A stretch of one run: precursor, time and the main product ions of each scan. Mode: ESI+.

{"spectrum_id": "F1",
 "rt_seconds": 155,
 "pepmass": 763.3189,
 "mz": [126.056, 138.055, 145.049, 163.060, 168.066, 173.093, 186.074, 204.087, 332.145, 501.276, 532.259, 704.356, 705.346, 761.350],
 "height": [10, 12, 14, 21, 17, 19, 12, 100, 11, 12, 16, 30, 12, 17]}

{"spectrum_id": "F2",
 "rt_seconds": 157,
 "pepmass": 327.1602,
 "mz": [84.080, 119.047, 129.100, 130.049, 136.077, 147.113, 150.054, 173.092, 175.122, 187.108, 201.083, 204.129, 217.119, 229.152],
 "height": [11, 11, 13, 11, 32, 16, 100, 13, 13, 32, 14, 15, 20, 16]}

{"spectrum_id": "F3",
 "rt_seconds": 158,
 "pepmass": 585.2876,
 "mz": [112.038, 127.087, 155.082, 156.086, 169.132, 188.070, 246.043, 252.131, 253.130, 301.187, 323.206, 351.200, 357.173, 585.282],
 "height": [11, 37, 100, 18, 20, 11, 13, 64, 13, 11, 17, 16, 13, 13]}

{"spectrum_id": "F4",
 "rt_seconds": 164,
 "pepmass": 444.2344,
 "mz": [86.100, 129.104, 159.076, 187.108, 201.120, 204.135, 215.138, 216.142, 217.114, 228.133, 229.116, 244.093, 315.129, 441.245],
 "height": [24, 20, 17, 17, 19, 23, 100, 17, 23, 23, 23, 17, 19, 20]}

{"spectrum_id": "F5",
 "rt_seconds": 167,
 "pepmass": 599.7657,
 "mz": [130.086, 136.076, 137.076, 175.070, 223.106, 235.142, 263.136, 348.117, 349.120, 362.201, 366.130, 373.134, 407.230, 465.198],
 "height": [10, 100, 15, 18, 11, 16, 14, 36, 12, 11, 28, 9, 8, 13]}

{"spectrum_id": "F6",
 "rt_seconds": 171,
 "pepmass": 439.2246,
 "mz": [110.072, 143.118, 171.110, 185.055, 199.107, 215.137, 221.103, 227.102, 239.111, 267.107, 356.139, 396.151, 424.143, 437.237],
 "height": [36, 59, 25, 16, 17, 100, 18, 31, 18, 30, 25, 30, 24, 17]}

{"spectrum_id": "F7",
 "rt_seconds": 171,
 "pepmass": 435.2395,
 "mz": [141.102, 147.110, 169.098, 183.147, 185.093, 187.103, 203.101, 219.134, 230.044, 231.094, 244.163, 313.184, 325.186, 358.206],
 "height": [24, 41, 26, 22, 36, 31, 100, 25, 24, 72, 53, 23, 31, 28]}

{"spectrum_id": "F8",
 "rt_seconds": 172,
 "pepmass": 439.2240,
 "mz": [110.071, 136.075, 143.118, 156.076, 171.114, 215.138, 221.098, 227.100, 239.112, 267.106, 354.169, 356.144, 396.153, 424.145],
 "height": [39, 20, 59, 13, 24, 100, 17, 32, 15, 25, 15, 33, 27, 21]}

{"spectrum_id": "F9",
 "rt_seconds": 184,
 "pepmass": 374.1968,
 "mz": [129.102, 130.086, 143.117, 147.112, 173.128, 185.164, 187.070, 187.109, 187.145, 200.137, 201.123, 204.136, 226.117, 262.139],
 "height": [100, 69, 32, 86, 30, 60, 31, 28, 26, 29, 44, 64, 27, 75]}

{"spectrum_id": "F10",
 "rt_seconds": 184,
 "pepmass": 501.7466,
 "mz": [129.102, 175.122, 184.068, 187.106, 191.084, 199.071, 201.117, 215.140, 217.080, 228.131, 245.076, 273.119, 315.138, 344.146],
 "height": [25, 31, 21, 25, 20, 21, 17, 36, 100, 24, 98, 29, 18, 17]}

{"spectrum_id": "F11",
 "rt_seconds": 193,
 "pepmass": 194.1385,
 "mz": [84.082, 104.050, 110.070, 116.073, 128.051, 129.052, 130.099, 132.045, 135.044, 140.081, 143.079, 146.060, 147.066, 175.119],
 "height": [4, 3, 8, 5, 47, 7, 6, 17, 4, 3, 4, 100, 10, 10]}

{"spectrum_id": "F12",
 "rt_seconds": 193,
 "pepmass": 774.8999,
 "mz": [217.116, 240.130, 259.093, 342.127, 343.132, 360.140, 413.165, 414.170, 431.176, 432.187, 472.284, 528.233, 599.263, 670.306],
 "height": [9, 10, 9, 48, 14, 33, 100, 33, 70, 18, 10, 10, 9, 27]}

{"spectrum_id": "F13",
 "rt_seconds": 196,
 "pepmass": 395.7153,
 "mz": [84.082, 119.050, 127.082, 129.104, 130.084, 136.076, 147.114, 157.095, 175.119, 185.091, 186.123, 203.097, 217.082, 246.180],
 "height": [21, 16, 15, 27, 27, 100, 36, 15, 27, 22, 19, 16, 16, 17]}

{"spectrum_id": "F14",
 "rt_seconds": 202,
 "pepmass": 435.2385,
 "mz": [129.104, 140.070, 147.111, 183.145, 185.090, 203.102, 211.146, 231.096, 244.165, 282.181, 325.184, 341.179, 358.208, 396.223],
 "height": [12, 23, 20, 11, 16, 100, 12, 55, 35, 10, 24, 11, 17, 10]}

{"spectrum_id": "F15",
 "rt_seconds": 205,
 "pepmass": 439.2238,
 "mz": [110.072, 129.103, 136.075, 143.118, 171.111, 175.115, 199.108, 213.122, 215.138, 227.101, 267.105, 356.144, 396.149, 424.141],
 "height": [60, 19, 59, 75, 34, 18, 30, 18, 100, 31, 31, 43, 28, 22]}

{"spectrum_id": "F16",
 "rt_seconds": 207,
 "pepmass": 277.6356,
 "mz": [84.047, 84.081, 103.055, 104.054, 110.071, 120.080, 121.085, 129.105, 130.088, 136.075, 147.113, 175.120, 240.134, 258.150],
 "height": [11, 20, 33, 22, 32, 100, 15, 26, 18, 13, 16, 10, 14, 10]}

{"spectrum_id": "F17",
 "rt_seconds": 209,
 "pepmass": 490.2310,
 "mz": [86.098, 120.080, 129.102, 155.083, 158.088, 185.089, 201.123, 203.100, 215.136, 217.087, 231.098, 244.102, 258.143, 420.200],
 "height": [18, 22, 28, 16, 16, 17, 20, 82, 29, 21, 100, 18, 15, 23]}

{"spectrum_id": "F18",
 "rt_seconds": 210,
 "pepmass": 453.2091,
 "mz": [120.081, 121.084, 129.103, 136.074, 175.118, 177.102, 178.105, 205.097, 226.116, 255.145, 272.173, 288.079, 343.207, 344.214],
 "height": [57, 5, 6, 7, 16, 100, 11, 32, 5, 21, 15, 6, 31, 6]}

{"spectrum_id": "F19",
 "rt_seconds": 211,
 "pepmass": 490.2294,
 "mz": [120.080, 129.101, 177.098, 185.093, 191.117, 199.108, 201.124, 203.101, 215.139, 217.080, 231.095, 243.133, 272.159, 276.133],
 "height": [80, 34, 21, 39, 28, 21, 26, 100, 29, 21, 95, 21, 21, 21]}

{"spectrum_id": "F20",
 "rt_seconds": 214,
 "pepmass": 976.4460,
 "mz": [169.095, 201.094, 272.170, 274.093, 326.178, 343.208, 343.238, 413.158, 458.232, 544.316, 571.306, 973.477, 974.484, 976.449],
 "height": [8, 6, 6, 7, 6, 11, 7, 7, 6, 5, 17, 9, 6, 100]}

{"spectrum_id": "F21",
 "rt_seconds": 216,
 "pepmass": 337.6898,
 "mz": [84.083, 110.073, 120.080, 129.103, 136.074, 145.025, 170.094, 173.127, 175.037, 175.114, 177.052, 207.064, 209.096, 246.184],
 "height": [26, 28, 44, 100, 39, 18, 31, 18, 19, 25, 20, 41, 18, 19]}

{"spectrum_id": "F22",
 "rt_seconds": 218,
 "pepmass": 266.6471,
 "mz": [84.083, 86.098, 110.070, 120.079, 129.101, 130.064, 130.085, 132.083, 144.082, 147.112, 159.091, 170.061, 175.118, 204.135],
 "height": [45, 21, 29, 21, 52, 52, 38, 59, 20, 27, 100, 58, 19, 26]}

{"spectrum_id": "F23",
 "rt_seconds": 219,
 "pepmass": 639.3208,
 "mz": [116.071, 132.066, 147.112, 187.110, 201.124, 211.140, 236.113, 237.112, 263.135, 339.170, 349.194, 359.190, 377.189, 524.265],
 "height": [20, 10, 10, 12, 11, 11, 100, 15, 37, 10, 41, 17, 24, 10]}

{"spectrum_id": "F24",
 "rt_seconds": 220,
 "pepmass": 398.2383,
 "mz": [86.097, 110.074, 120.079, 129.104, 136.076, 141.101, 169.098, 175.118, 199.179, 226.118, 227.099, 227.177, 341.177, 384.189],
 "height": [47, 28, 15, 13, 16, 47, 16, 66, 100, 14, 15, 25, 15, 26]}

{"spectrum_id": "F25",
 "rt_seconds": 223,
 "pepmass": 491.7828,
 "mz": [120.081, 121.082, 175.118, 177.101, 187.108, 191.117, 205.091, 230.079, 255.145, 272.164, 276.132, 325.188, 343.210, 458.240],
 "height": [100, 21, 11, 12, 9, 18, 7, 7, 24, 11, 31, 8, 23, 14]}

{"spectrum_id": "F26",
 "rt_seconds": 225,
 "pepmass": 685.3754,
 "mz": [155.081, 200.103, 217.126, 328.158, 425.181, 442.202, 510.269, 538.262, 539.263, 555.288, 556.286, 651.343, 668.371, 685.379],
 "height": [27, 84, 32, 55, 41, 40, 37, 86, 28, 100, 32, 35, 66, 28]}

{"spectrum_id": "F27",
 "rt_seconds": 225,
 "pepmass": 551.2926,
 "mz": [129.102, 147.110, 169.099, 185.164, 187.107, 201.123, 213.160, 215.101, 216.106, 284.122, 302.136, 369.177, 385.170, 403.185],
 "height": [13, 13, 14, 43, 62, 20, 18, 100, 18, 38, 14, 21, 43, 16]}

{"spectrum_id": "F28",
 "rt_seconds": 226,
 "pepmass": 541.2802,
 "mz": [86.097, 129.102, 143.116, 147.109, 175.118, 187.143, 188.145, 201.123, 215.136, 216.140, 257.159, 258.143, 275.169, 480.166],
 "height": [5, 5, 4, 6, 4, 100, 8, 9, 22, 5, 5, 7, 7, 6]}

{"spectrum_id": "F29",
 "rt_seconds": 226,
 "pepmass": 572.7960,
 "mz": [104.052, 129.102, 146.062, 147.113, 174.055, 183.112, 201.122, 215.136, 229.155, 244.128, 257.158, 258.143, 275.169, 374.239],
 "height": [22, 100, 50, 66, 32, 26, 32, 29, 25, 45, 44, 69, 66, 26]}

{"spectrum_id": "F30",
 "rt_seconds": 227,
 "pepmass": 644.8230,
 "mz": [186.086, 186.121, 197.092, 214.117, 232.140, 285.154, 400.181, 416.261, 430.158, 512.200, 529.222, 602.327, 628.295, 644.822],
 "height": [17, 15, 18, 100, 24, 41, 23, 15, 22, 14, 36, 23, 21, 21]}

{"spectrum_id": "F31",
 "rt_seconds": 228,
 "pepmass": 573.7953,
 "mz": [129.102, 146.063, 147.114, 201.125, 215.136, 229.154, 244.095, 244.165, 257.161, 258.143, 275.172, 553.285, 571.301, 573.794],
 "height": [34, 29, 33, 26, 18, 22, 18, 20, 25, 37, 33, 19, 100, 57]}

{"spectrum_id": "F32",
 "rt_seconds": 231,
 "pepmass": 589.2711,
 "mz": [86.097, 143.119, 147.115, 157.133, 158.137, 185.127, 185.165, 186.130, 213.159, 215.141, 239.173, 284.194, 497.210, 589.272],
 "height": [14, 4, 6, 100, 12, 99, 13, 11, 7, 5, 4, 9, 5, 9]}

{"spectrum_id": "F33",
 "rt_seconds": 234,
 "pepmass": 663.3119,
 "mz": [175.118, 202.083, 257.126, 303.128, 361.181, 368.154, 386.163, 404.177, 517.205, 535.212, 628.340, 629.345, 660.393, 663.315],
 "height": [12, 13, 11, 19, 20, 15, 27, 15, 18, 16, 100, 30, 15, 24]}

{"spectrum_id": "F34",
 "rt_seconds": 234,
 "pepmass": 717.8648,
 "mz": [186.087, 187.089, 226.116, 234.144, 271.176, 299.170, 300.177, 568.780, 714.348, 714.412, 715.346, 715.425, 716.347, 717.869],
 "height": [100, 11, 19, 10, 14, 47, 10, 22, 38, 10, 27, 17, 15, 9]}

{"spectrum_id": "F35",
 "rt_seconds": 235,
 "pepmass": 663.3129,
 "mz": [187.107, 202.081, 230.078, 285.117, 303.126, 361.182, 368.159, 386.164, 499.195, 517.205, 628.340, 629.345, 660.385, 661.339],
 "height": [15, 29, 24, 18, 31, 17, 20, 39, 21, 29, 100, 32, 25, 20]}

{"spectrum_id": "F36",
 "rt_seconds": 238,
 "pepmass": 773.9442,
 "mz": [126.022, 337.252, 355.261, 462.267, 463.270, 464.269, 480.276, 481.281, 482.278, 498.287, 499.291, 516.298, 517.304],
 "height": [4, 3, 2, 24, 6, 2, 100, 31, 10, 21, 6, 10, 3]}

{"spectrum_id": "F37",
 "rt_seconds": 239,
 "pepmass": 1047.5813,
 "mz": [355.263, 460.252, 462.263, 463.266, 464.269, 480.277, 481.276, 496.268, 498.282, 499.279, 514.282, 516.294, 532.295, 539.290],
 "height": [6, 6, 31, 15, 7, 100, 17, 17, 21, 6, 20, 8, 7, 10]}

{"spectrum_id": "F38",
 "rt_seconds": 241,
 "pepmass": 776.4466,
 "mz": [126.022, 337.251, 355.263, 462.265, 463.271, 480.276, 481.280, 482.277, 483.280, 498.286, 499.290, 500.290, 516.296, 517.298],
 "height": [5, 3, 3, 22, 7, 100, 28, 10, 2, 23, 6, 2, 8, 2]}

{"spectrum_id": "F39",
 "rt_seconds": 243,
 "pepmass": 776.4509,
 "mz": [126.022, 337.251, 355.263, 462.266, 463.268, 464.269, 480.276, 481.279, 482.279, 498.286, 499.290, 500.288, 516.296, 517.303],
 "height": [4, 3, 2, 23, 7, 2, 100, 32, 9, 26, 8, 2, 7, 3]}

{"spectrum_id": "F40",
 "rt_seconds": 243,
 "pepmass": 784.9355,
 "mz": [126.020, 355.256, 462.266, 480.277, 481.285, 498.286, 499.289, 516.307, 520.252, 533.292, 533.325, 538.280, 539.282, 540.298],
 "height": [7, 7, 37, 100, 31, 14, 7, 10, 6, 7, 6, 67, 20, 7]}

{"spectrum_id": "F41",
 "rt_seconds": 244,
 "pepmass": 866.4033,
 "mz": [120.079, 126.021, 261.125, 320.126, 333.188, 376.147, 433.172, 434.238, 480.269, 481.283, 491.256, 516.207, 534.215, 866.404],
 "height": [11, 14, 9, 9, 33, 15, 24, 11, 25, 13, 19, 11, 13, 100]}

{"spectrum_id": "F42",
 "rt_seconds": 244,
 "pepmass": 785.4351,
 "mz": [450.270, 462.264, 480.276, 481.283, 482.276, 496.262, 498.286, 499.290, 516.290, 517.308, 520.269, 538.278, 539.281, 540.287],
 "height": [8, 18, 100, 31, 11, 8, 30, 16, 9, 9, 7, 49, 16, 9]}

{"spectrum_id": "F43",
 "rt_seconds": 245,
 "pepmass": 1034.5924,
 "mz": [126.022, 462.266, 463.270, 464.267, 480.276, 481.280, 482.278, 483.279, 498.287, 499.290, 500.289, 516.297, 1031.591, 1032.590],
 "height": [4, 22, 7, 2, 100, 32, 10, 2, 23, 8, 2, 7, 7, 5]}

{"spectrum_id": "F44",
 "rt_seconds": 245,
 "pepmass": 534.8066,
 "mz": [86.098, 126.021, 148.006, 171.111, 175.118, 284.193, 335.230, 337.244, 355.270, 393.206, 462.266, 480.277, 481.287, 502.262],
 "height": [30, 32, 35, 25, 31, 22, 16, 21, 18, 14, 42, 100, 32, 26]}

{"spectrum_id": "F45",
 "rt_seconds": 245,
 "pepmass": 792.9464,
 "mz": [86.099, 281.175, 337.259, 462.268, 463.262, 465.276, 480.276, 481.284, 482.291, 498.281, 518.214, 534.803, 557.276, 785.402],
 "height": [7, 6, 12, 24, 14, 6, 100, 39, 10, 17, 7, 10, 7, 17]}

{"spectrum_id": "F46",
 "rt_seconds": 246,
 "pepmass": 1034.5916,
 "mz": [126.022, 337.250, 462.265, 463.268, 464.265, 480.276, 481.280, 482.278, 498.287, 499.291, 500.288, 516.297, 1031.591, 1032.595],
 "height": [4, 3, 21, 7, 2, 100, 32, 10, 22, 6, 2, 7, 6, 4]}

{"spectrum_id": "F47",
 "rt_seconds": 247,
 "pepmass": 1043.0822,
 "mz": [462.268, 480.277, 481.280, 482.279, 498.286, 499.293, 516.295, 517.297, 528.339, 532.290, 538.284, 539.277, 1031.602, 1032.590],
 "height": [11, 100, 37, 14, 42, 12, 31, 12, 9, 9, 55, 18, 38, 27]}

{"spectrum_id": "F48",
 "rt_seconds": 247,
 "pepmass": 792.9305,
 "mz": [126.021, 284.199, 303.089, 314.144, 315.162, 416.189, 462.271, 480.275, 481.277, 482.272, 498.290, 516.307, 539.293, 785.430],
 "height": [8, 12, 7, 7, 7, 7, 35, 100, 28, 9, 23, 10, 8, 11]}

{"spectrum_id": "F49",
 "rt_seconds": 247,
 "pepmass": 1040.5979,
 "mz": [480.274, 481.279, 482.284, 483.273, 498.289, 499.299, 516.293, 532.295, 538.282, 539.278, 1031.609, 1032.609, 1033.592, 1036.595],
 "height": [100, 38, 13, 11, 36, 18, 31, 16, 59, 24, 41, 27, 10, 10]}

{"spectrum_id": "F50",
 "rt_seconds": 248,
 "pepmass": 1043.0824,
 "mz": [480.275, 481.279, 482.289, 498.286, 500.295, 516.297, 517.307, 532.299, 538.282, 539.278, 1031.588, 1032.597, 1033.607, 1034.581],
 "height": [100, 29, 9, 40, 9, 19, 10, 10, 50, 13, 34, 29, 12, 10]}

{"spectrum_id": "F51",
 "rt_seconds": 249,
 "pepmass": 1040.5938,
 "mz": [463.269, 480.275, 481.281, 482.287, 498.288, 499.290, 516.300, 517.306, 532.296, 538.280, 539.290, 1031.584, 1032.604, 1033.598],
 "height": [8, 100, 31, 14, 42, 13, 14, 12, 13, 33, 8, 68, 42, 18]}

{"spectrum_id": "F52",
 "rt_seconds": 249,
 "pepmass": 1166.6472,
 "mz": [462.266, 480.273, 481.286, 482.280, 489.307, 498.290, 516.313, 536.301, 567.317, 597.348, 633.348, 651.363, 652.352, 1031.590],
 "height": [9, 30, 15, 7, 8, 15, 8, 6, 14, 12, 17, 100, 24, 8]}

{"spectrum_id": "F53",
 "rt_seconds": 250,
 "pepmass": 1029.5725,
 "mz": [126.023, 462.266, 463.269, 480.276, 481.280, 482.279, 498.287, 499.291, 516.297],
 "height": [2, 18, 4, 100, 25, 5, 25, 6, 9]}

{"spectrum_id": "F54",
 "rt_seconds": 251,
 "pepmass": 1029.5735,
 "mz": [126.023, 462.266, 463.269, 480.277, 481.280, 482.276, 496.270, 498.286, 499.290, 516.298],
 "height": [2, 19, 5, 100, 23, 5, 3, 27, 6, 9]}

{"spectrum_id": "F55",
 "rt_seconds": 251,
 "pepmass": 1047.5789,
 "mz": [462.270, 478.262, 480.276, 481.282, 482.281, 496.270, 498.285, 499.285, 516.301, 532.294, 533.293, 538.283, 539.284, 540.290],
 "height": [29, 19, 100, 36, 13, 16, 19, 13, 17, 50, 12, 27, 16, 10]}

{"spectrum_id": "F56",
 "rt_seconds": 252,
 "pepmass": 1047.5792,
 "mz": [460.246, 462.268, 478.263, 480.276, 481.283, 482.275, 496.270, 497.277, 498.288, 514.276, 516.294, 532.285, 538.279, 539.286],
 "height": [16, 32, 44, 100, 33, 14, 30, 19, 30, 20, 14, 33, 51, 24]}

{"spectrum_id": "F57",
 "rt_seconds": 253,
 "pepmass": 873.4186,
 "mz": [86.097, 231.062, 256.162, 388.097, 389.099, 473.184, 480.276, 501.183, 502.187, 572.219, 573.221, 643.255, 644.258, 756.339],
 "height": [8, 8, 10, 49, 9, 26, 10, 79, 17, 100, 29, 59, 19, 10]}

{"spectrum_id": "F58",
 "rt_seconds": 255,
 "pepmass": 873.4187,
 "mz": [231.061, 388.098, 389.103, 462.268, 473.188, 480.276, 501.180, 502.185, 572.216, 573.222, 643.256, 644.259, 756.347, 757.338],
 "height": [9, 46, 9, 10, 28, 10, 91, 17, 100, 27, 90, 28, 16, 9]}

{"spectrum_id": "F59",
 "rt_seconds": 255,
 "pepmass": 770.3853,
 "mz": [126.019, 229.155, 355.267, 462.269, 463.268, 478.264, 480.276, 481.284, 496.276, 498.288, 499.291, 514.287, 516.298, 661.316],
 "height": [5, 4, 4, 25, 8, 4, 100, 22, 12, 19, 5, 5, 8, 4]}

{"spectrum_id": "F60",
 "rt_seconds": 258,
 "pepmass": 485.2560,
 "mz": [86.096, 104.054, 110.069, 120.081, 129.102, 147.044, 147.114, 173.125, 175.118, 187.105, 191.115, 215.138, 219.150, 244.162],
 "height": [33, 24, 20, 100, 53, 64, 38, 22, 22, 38, 48, 20, 20, 20]}

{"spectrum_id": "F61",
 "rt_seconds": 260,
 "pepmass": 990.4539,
 "mz": [129.101, 177.051, 273.154, 348.151, 387.162, 462.262, 480.275, 496.269, 497.269, 533.273, 696.331, 825.377, 826.388, 990.453],
 "height": [21, 11, 11, 13, 21, 12, 9, 16, 10, 11, 15, 14, 11, 100]}

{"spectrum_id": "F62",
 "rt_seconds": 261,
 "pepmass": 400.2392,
 "mz": [112.088, 120.079, 143.118, 157.096, 167.080, 171.111, 173.126, 175.116, 185.091, 201.122, 212.134, 217.133, 255.142, 272.167],
 "height": [13, 100, 64, 35, 16, 24, 39, 14, 39, 20, 15, 14, 32, 20]}

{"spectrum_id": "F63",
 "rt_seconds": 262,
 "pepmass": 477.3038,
 "mz": [86.098, 120.077, 129.101, 136.077, 147.112, 199.179, 200.181, 207.114, 215.139, 227.173, 284.123, 397.208, 440.244, 462.262],
 "height": [19, 19, 17, 20, 16, 100, 12, 9, 12, 64, 31, 15, 8, 8]}

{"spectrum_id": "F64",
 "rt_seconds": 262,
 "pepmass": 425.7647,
 "mz": [110.071, 120.082, 136.077, 143.117, 147.112, 158.087, 175.116, 178.131, 185.127, 197.125, 223.153, 251.147, 342.213, 361.201],
 "height": [100, 22, 20, 14, 15, 31, 43, 23, 13, 14, 65, 35, 15, 15]}

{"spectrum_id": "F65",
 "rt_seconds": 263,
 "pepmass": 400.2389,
 "mz": [120.080, 143.117, 157.100, 167.079, 171.111, 173.127, 175.121, 185.089, 212.140, 255.146, 272.167, 280.162, 298.173, 313.203],
 "height": [100, 66, 21, 19, 28, 26, 17, 19, 15, 21, 13, 21, 19, 14]}

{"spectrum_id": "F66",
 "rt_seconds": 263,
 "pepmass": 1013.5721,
 "mz": [337.247, 462.265, 463.269, 464.278, 478.259, 480.275, 481.279, 496.268, 498.287, 499.290, 500.287, 514.280, 516.296, 517.300],
 "height": [6, 100, 26, 15, 10, 87, 20, 10, 78, 21, 6, 5, 39, 10]}

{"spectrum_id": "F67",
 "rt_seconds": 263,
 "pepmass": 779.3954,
 "mz": [337.251, 462.266, 463.266, 464.267, 465.267, 480.272, 481.279, 482.272, 498.287, 499.291, 500.288, 518.298, 538.277, 539.286],
 "height": [22, 100, 53, 37, 15, 77, 41, 16, 55, 22, 17, 19, 37, 25]}

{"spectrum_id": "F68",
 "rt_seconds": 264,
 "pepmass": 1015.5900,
 "mz": [337.249, 462.265, 463.267, 464.275, 480.274, 481.277, 482.279, 496.270, 498.285, 499.289, 500.291, 516.295, 517.298, 518.303],
 "height": [9, 100, 30, 13, 69, 25, 8, 3, 58, 13, 6, 20, 6, 3]}

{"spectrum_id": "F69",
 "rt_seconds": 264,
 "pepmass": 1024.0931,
 "mz": [462.266, 463.271, 480.277, 481.288, 498.287, 499.290, 500.293, 516.296, 517.294, 518.290, 1013.572, 1014.575, 1015.593, 1016.613],
 "height": [33, 14, 60, 10, 100, 17, 12, 90, 38, 7, 9, 7, 43, 24]}

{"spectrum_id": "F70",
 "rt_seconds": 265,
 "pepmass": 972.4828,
 "mz": [388.090, 462.262, 463.268, 480.276, 498.294, 501.182, 516.298, 572.216, 573.217, 643.253, 644.263, 756.345, 757.343, 855.394],
 "height": [15, 40, 17, 26, 19, 38, 18, 56, 20, 100, 22, 40, 16, 16]}

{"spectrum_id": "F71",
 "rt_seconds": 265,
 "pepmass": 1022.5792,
 "mz": [462.266, 463.275, 480.272, 481.283, 498.286, 499.293, 500.284, 516.295, 517.303, 518.308, 1013.572, 1015.588, 1016.608, 1017.610],
 "height": [42, 14, 41, 18, 100, 41, 8, 90, 23, 7, 11, 28, 15, 17]}

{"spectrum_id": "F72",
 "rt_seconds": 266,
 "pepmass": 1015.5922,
 "mz": [337.251, 338.254, 462.262, 463.267, 464.249, 464.280, 480.272, 481.275, 482.263, 496.276, 498.285, 499.292, 516.297, 517.294],
 "height": [9, 5, 100, 26, 7, 10, 61, 23, 6, 4, 59, 14, 28, 8]}

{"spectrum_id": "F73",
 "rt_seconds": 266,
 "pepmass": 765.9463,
 "mz": [215.138, 337.250, 462.264, 463.265, 464.271, 465.273, 480.276, 481.277, 482.290, 498.280, 499.288, 501.286, 516.299, 517.312],
 "height": [5, 14, 97, 45, 15, 7, 100, 25, 7, 81, 33, 8, 44, 12]}

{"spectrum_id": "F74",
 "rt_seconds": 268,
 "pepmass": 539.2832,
 "mz": [148.003, 150.001, 197.122, 248.175, 359.226, 377.238, 395.255, 396.247, 413.259, 462.265, 484.244, 485.247, 502.252, 520.274],
 "height": [100, 11, 7, 9, 9, 9, 24, 7, 26, 9, 30, 11, 14, 12]}

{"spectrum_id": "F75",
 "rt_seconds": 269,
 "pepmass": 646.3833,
 "mz": [132.103, 165.092, 198.122, 199.181, 213.159, 215.137, 216.142, 227.175, 286.175, 340.263, 462.256, 480.276, 498.260, 522.263],
 "height": [5, 4, 5, 8, 5, 100, 13, 18, 9, 5, 5, 4, 4, 5]}

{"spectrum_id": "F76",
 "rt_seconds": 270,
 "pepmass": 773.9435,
 "mz": [337.249, 338.255, 462.264, 463.268, 464.267, 480.275, 481.278, 482.276, 498.285, 499.288, 500.288, 516.295, 517.301, 518.299],
 "height": [10, 2, 100, 31, 8, 75, 24, 6, 73, 22, 6, 39, 13, 4]}

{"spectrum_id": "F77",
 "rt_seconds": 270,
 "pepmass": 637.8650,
 "mz": [136.074, 171.150, 199.143, 199.179, 213.158, 227.173, 228.180, 326.240, 327.240, 337.252, 397.319, 425.309, 426.318, 462.255],
 "height": [6, 6, 22, 55, 9, 100, 9, 49, 11, 8, 8, 21, 8, 6]}

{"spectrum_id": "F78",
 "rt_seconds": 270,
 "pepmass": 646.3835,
 "mz": [121.097, 129.099, 159.079, 215.137, 216.144, 227.174, 228.174, 286.175, 340.256, 344.190, 462.264, 471.217, 480.261, 481.278],
 "height": [7, 8, 7, 100, 7, 15, 8, 15, 11, 7, 27, 7, 7, 8]}

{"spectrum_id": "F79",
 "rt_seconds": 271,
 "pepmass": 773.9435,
 "mz": [337.249, 462.264, 463.267, 464.265, 480.275, 481.279, 482.277, 498.286, 499.289, 500.288, 516.296, 517.300, 518.300],
 "height": [11, 100, 28, 8, 73, 22, 6, 66, 22, 7, 39, 12, 4]}

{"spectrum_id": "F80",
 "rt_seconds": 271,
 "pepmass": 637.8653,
 "mz": [120.080, 136.077, 171.149, 199.141, 199.180, 200.183, 227.174, 228.179, 326.240, 327.244, 376.224, 397.316, 425.310, 462.264],
 "height": [16, 10, 11, 11, 49, 9, 100, 14, 47, 10, 8, 8, 14, 10]}

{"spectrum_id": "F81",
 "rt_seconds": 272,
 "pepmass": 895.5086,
 "mz": [227.171, 326.232, 337.254, 425.310, 462.263, 463.271, 464.273, 480.270, 498.279, 499.282, 516.295, 637.861, 638.356, 687.351],
 "height": [22, 12, 10, 9, 100, 24, 9, 20, 18, 10, 17, 31, 13, 15]}

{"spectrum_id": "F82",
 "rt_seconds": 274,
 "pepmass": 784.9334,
 "mz": [337.252, 462.266, 463.264, 464.262, 480.277, 481.278, 498.287, 499.293, 516.298, 517.303, 520.274, 538.279, 539.282, 540.281],
 "height": [15, 84, 25, 9, 52, 8, 44, 15, 23, 11, 7, 100, 37, 9]}

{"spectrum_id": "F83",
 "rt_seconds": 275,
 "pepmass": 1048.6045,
 "mz": [337.250, 462.266, 463.270, 464.263, 480.277, 481.280, 482.275, 498.286, 499.283, 516.302, 517.303, 538.282, 1031.588, 1032.594],
 "height": [17, 100, 44, 13, 74, 27, 10, 57, 16, 41, 11, 27, 21, 12]}

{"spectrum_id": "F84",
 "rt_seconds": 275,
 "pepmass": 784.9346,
 "mz": [337.247, 462.265, 463.265, 464.258, 480.273, 481.277, 498.285, 499.292, 516.299, 517.300, 520.273, 538.277, 539.277, 541.285],
 "height": [12, 83, 20, 7, 45, 15, 44, 12, 15, 7, 8, 100, 29, 7]}

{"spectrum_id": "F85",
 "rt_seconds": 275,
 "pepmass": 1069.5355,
 "mz": [462.268, 463.271, 480.268, 481.280, 498.290, 499.285, 516.286, 517.299, 538.289, 554.248, 1033.510, 1051.517, 1052.538, 1053.547],
 "height": [100, 29, 47, 19, 34, 14, 11, 11, 14, 10, 17, 39, 14, 11]}

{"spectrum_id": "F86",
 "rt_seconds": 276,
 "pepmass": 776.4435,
 "mz": [337.252, 338.252, 462.265, 463.268, 464.268, 465.271, 480.275, 481.281, 482.277, 498.286, 499.290, 500.283, 516.298, 517.300],
 "height": [12, 4, 100, 29, 8, 2, 63, 17, 7, 63, 18, 5, 35, 10]}

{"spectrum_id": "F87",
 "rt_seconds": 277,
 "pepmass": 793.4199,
 "mz": [120.080, 121.083, 203.142, 227.144, 243.160, 462.264, 463.266, 464.264, 480.273, 481.281, 498.274, 499.290, 516.299, 538.281],
 "height": [7, 6, 7, 8, 7, 100, 17, 8, 65, 11, 19, 14, 20, 14]}

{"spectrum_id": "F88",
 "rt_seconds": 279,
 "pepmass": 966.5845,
 "mz": [244.164, 357.247, 385.239, 462.261, 470.331, 480.273, 498.286, 513.298, 570.327, 726.409, 727.416, 839.490, 840.497, 966.588],
 "height": [42, 22, 9, 9, 8, 8, 8, 17, 7, 28, 10, 26, 13, 100]}

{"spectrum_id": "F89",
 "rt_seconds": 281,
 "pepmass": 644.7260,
 "mz": [86.097, 173.127, 201.120, 212.101, 226.152, 244.163, 296.195, 325.184, 357.246, 546.837, 547.341, 569.392, 627.342, 640.434],
 "height": [21, 19, 24, 50, 15, 100, 21, 23, 27, 24, 17, 19, 17, 25]}

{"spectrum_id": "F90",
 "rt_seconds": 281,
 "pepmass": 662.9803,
 "mz": [119.081, 120.082, 159.089, 195.078, 201.114, 202.117, 215.136, 229.149, 230.111, 244.162, 294.176, 337.247, 462.260, 572.233],
 "height": [22, 32, 27, 23, 16, 36, 30, 13, 100, 14, 12, 14, 14, 12]}

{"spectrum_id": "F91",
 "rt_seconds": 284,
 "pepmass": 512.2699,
 "mz": [110.068, 120.081, 126.022, 129.102, 177.057, 201.122, 227.143, 229.116, 233.162, 251.117, 337.251, 462.263, 476.262, 480.273],
 "height": [14, 34, 16, 20, 17, 13, 15, 13, 19, 17, 53, 100, 16, 26]}

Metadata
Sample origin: Mus musculus
Acquired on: maXis
Preparation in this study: Frozen tissue extracted with methanol-water (7:3), sulfadimethoxine internal standard; reverse phase C18 LC, ESI positive, maXis Impact HD QTOF.
Background: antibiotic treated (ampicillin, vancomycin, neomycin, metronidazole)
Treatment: gavage of phenylalanocholic, leucocholic and tyrosocholic acid mix
Material: ileum
Health: healthy
Method: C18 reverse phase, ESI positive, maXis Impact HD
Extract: methanol-water (7:3)
Dataset: Antibiotic Mice All Tissue
